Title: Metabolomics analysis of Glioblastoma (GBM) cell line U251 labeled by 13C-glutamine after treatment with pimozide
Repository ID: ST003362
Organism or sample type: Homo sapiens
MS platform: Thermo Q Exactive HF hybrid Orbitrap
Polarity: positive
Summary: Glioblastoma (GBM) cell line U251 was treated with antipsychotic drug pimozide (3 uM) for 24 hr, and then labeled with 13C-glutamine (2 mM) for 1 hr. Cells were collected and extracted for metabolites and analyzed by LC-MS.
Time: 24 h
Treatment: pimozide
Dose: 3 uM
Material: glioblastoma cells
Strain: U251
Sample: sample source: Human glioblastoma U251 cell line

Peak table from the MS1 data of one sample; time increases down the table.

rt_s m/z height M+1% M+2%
1000 283.151 2.5e5 - -
1000 223.144 2.1e5 14 -
1000 246.169 2.1e5 - -
1000 281.135 2.8e5 - -
1001 371.046 5.9e5 - -
1002 144.138 9.4e5 8 -
1003 311.182 3.3e5 - -
1003 415.072 2.0e5 - -
1004 232.136 1.4e6 12 -
1004 121.101 2.5e5 13 -
1004 214.107 3.8e5 12 -
1004 167.106 3.2e5 11 -
1005 293.195 8.2e5 16 -
1006 310.221 7.4e5 18 -
1006 216.195 3.8e5 14 -
1006 238.177 2.2e5 15 -
1007 384.294 3.7e5 21 -
1009 192.175 1.9e5 - -
1009 84.081 2.5e5 - -
1010 241.143 2.6e5 - -
1011 228.159 9.6e5 12 5
1011 211.132 7.4e5 - -
1011 193.122 3.7e5 - -
1011 284.148 2.2e5 - -
1013 306.190 2.4e5 20 -
1014 225.148 2.5e5 11 -
1014 272.149 4.4e5 14 -
1015 169.086 4.4e5 10 -
1015 249.109 2.8e5 13 -
1016 288.180 5.9e5 16 -
1017 385.062 2.3e5 11 -
1017 213.148 5.8e5 13 -
1018 272.185 2.0e5 - -
1018 293.172 2.6e5 - -
1018 311.146 2.9e5 - -
1018 251.125 2.0e5 13 -
1019 277.140 1.8e5 17 -
1019 263.125 4.1e5 15 -
1020 183.101 6.5e5 12 -
1020 241.177 6.9e5 13 -
1020 127.111 4.1e5 9 -
1020 145.122 3.0e5 - -
1021 295.151 3.3e5 16 -
1021 256.154 9.0e5 14 -
1021 223.132 4.7e5 7 -
1021 179.106 2.3e5 12 -
1022 239.127 3.6e5 - -
1023 158.154 2.2e5 - -
1024 209.117 3.1e5 - -
1025 74.096 2.7e5 - -
1026 318.172 2.1e5 19 -
1026 286.164 2.2e5 - -
1026 237.148 2.6e5 - -
1027 277.140 2.0e5 - -
1027 311.182 3.1e5 20 -
1028 316.175 2.4e5 - -
1028 346.112 2.6e5 - -
1028 186.221 2.2e5 - -
1028 324.130 2.1e5 - -
1028 487.373 8.5e5 31 -
1028 227.163 4.8e5 - -
1028 74.060 3.7e5 - -
1028 208.169 8.6e5 9 -
1028 275.232 8.6e5 16 -
1028 163.148 6.6e5 11 -
1028 288.154 6.5e5 - -
1028 181.158 6.1e5 12 -
1028 245.175 5.0e5 - -
1028 289.247 3.8e5 - -
1028 531.338 3.7e5 32 -
1028 209.153 3.4e5 - -
1028 95.085 3.1e5 - -
1028 124.112 3.1e5 - -
1028 302.243 2.8e5 - -
1029 121.101 2.9e5 - -
1029 138.127 2.6e5 - -
1029 247.128 2.1e5 - -
1029 107.085 2.0e5 - -
1029 356.141 1.9e5 - -
1029 60.044 1.5e6 - -
1029 200.164 2.4e5 - -
1029 178.159 1.9e5 - -
1030 253.142 1.8e5 - -
1030 177.127 2.7e5 - -
1030 137.096 3.2e5 - -
1030 235.130 4.7e5 - -
1030 149.132 2.3e5 8 -
1031 214.151 2.9e5 - -
1031 318.190 2.5e5 21 -
1031 323.146 2.1e5 20 -
1031 279.156 3.1e5 16 -
1032 334.185 2.6e5 - -
1032 339.140 2.1e5 17 -
1032 274.201 1.9e5 - -
1033 277.141 3.4e5 15 -
1035 260.185 4.3e5 14 -
1036 276.156 2.1e5 - -
1036 271.202 7.9e5 16 4
1036 200.164 3.8e5 12 -
1036 254.174 6.0e5 15 -
1037 214.180 6.3e5 13 -
1037 74.060 3.0e5 - -
1038 236.162 4.2e5 13 -
1038 232.190 2.8e5 15 -
1038 321.166 2.0e5 13 -
1038 334.185 2.2e5 - -
1039 228.159 5.2e5 - -
1039 248.147 2.1e5 - -
1041 265.141 2.6e5 15 -
1043 280.175 5.1e5 - -
1044 353.192 2.0e5 21 -
1044 302.195 3.1e5 - -
1045 191.164 9.8e5 10 -
1045 223.132 3.0e5 - -
1046 305.135 1.8e5 18 -
1046 300.180 6.3e5 16 -
1046 239.164 4.4e5 - -
1047 158.154 4.9e5 10 -
1047 343.114 3.1e5 19 -
1047 327.140 6.0e5 16 -
1047 285.203 4.3e5 - -
1048 297.168 2.2e5 15 -
1049 462.234 3.6e5 31 -
1050 172.169 2.7e5 12 -
1050 322.185 5.4e5 - -
1051 187.126 7.4e5 14 5
1051 269.174 2.2e5 - -
1052 219.174 1.2e6 16 -
1052 368.263 4.2e5 20 -
1052 265.235 8.3e5 9 -
1052 332.188 3.9e5 18 -
1052 272.185 3.1e5 16 -
1053 351.177 1.9e5 17 -
1054 237.148 3.2e5 16 -
1054 401.178 3.1e5 19 -
1055 304.175 2.0e5 18 -
1056 123.116 2.5e5 - -
1056 169.122 2.3e5 - -
1056 167.143 5.6e5 11 -
1056 185.153 6.8e5 11 -
1056 207.135 2.5e5 - -
1056 258.206 4.2e5 17 -
1056 240.195 2.0e5 17 -
1056 163.075 5.8e5 11 -
1056 235.180 5.4e5 16 -
1057 239.127 8.2e5 15 -
1058 227.164 2.0e5 - -
1059 199.180 2.1e5 - -
1059 181.122 8.2e5 13 -
1059 221.153 1.1e6 16 -
1059 121.101 8.2e5 9 -
1059 139.111 4.2e5 10 -
1059 203.143 2.5e5 14 -
1059 246.169 1.8e5 - -
1060 302.195 1.3e6 18 -
1060 158.154 1.1e6 10 -
1060 87.044 9.4e5 4 -
1060 222.169 9.3e5 - -
1060 227.125 5.3e5 9 -
1060 288.216 4.1e5 - -
1062 237.147 3.2e5 15 -
1062 285.169 2.2e5 15 -
1063 385.183 3.9e5 21 -
1064 293.172 6.8e5 17 -
1064 271.190 3.9e5 - -
1064 251.127 6.1e5 13 -
1064 255.159 3.4e5 9 -
1064 149.023 9.4e5 9 -
1064 223.096 4.1e5 14 -
1064 267.060 3.0e5 16 -
1065 223.169 3.9e5 - -
1065 163.111 2.4e5 13 -
1065 311.146 2.2e5 16 -
1068 343.294 2.0e5 20 -
1068 276.180 1.8e5 - -
1069 296.242 1.9e5 21 -
1069 272.184 2.5e5 - -
1070 225.148 1.9e5 - -
1071 211.169 2.3e5 - -
1071 193.158 2.1e5 - -
1071 255.195 1.9e5 - -
1071 266.151 6.4e5 28 6
1071 268.188 2.0e5 - -
1072 340.268 3.0e5 19 -
1074 109.101 5.0e5 8 -
1075 274.201 8.3e5 15 -
1075 272.185 3.2e5 17 -
1077 221.153 7.9e5 15 -
1077 163.111 3.9e5 10 -
1077 274.273 3.7e5 19 -
1077 279.093 3.1e5 21 -
1077 309.209 2.0e5 13 -
1078 260.167 1.9e5 - -
1078 297.181 4.8e5 19 -
1079 290.268 2.5e5 - -
1079 281.172 1.9e5 - -
1080 204.138 3.4e5 - -
1080 249.111 2.0e5 - -
1082 272.221 9.1e5 19 -
1082 294.203 3.3e5 18 -
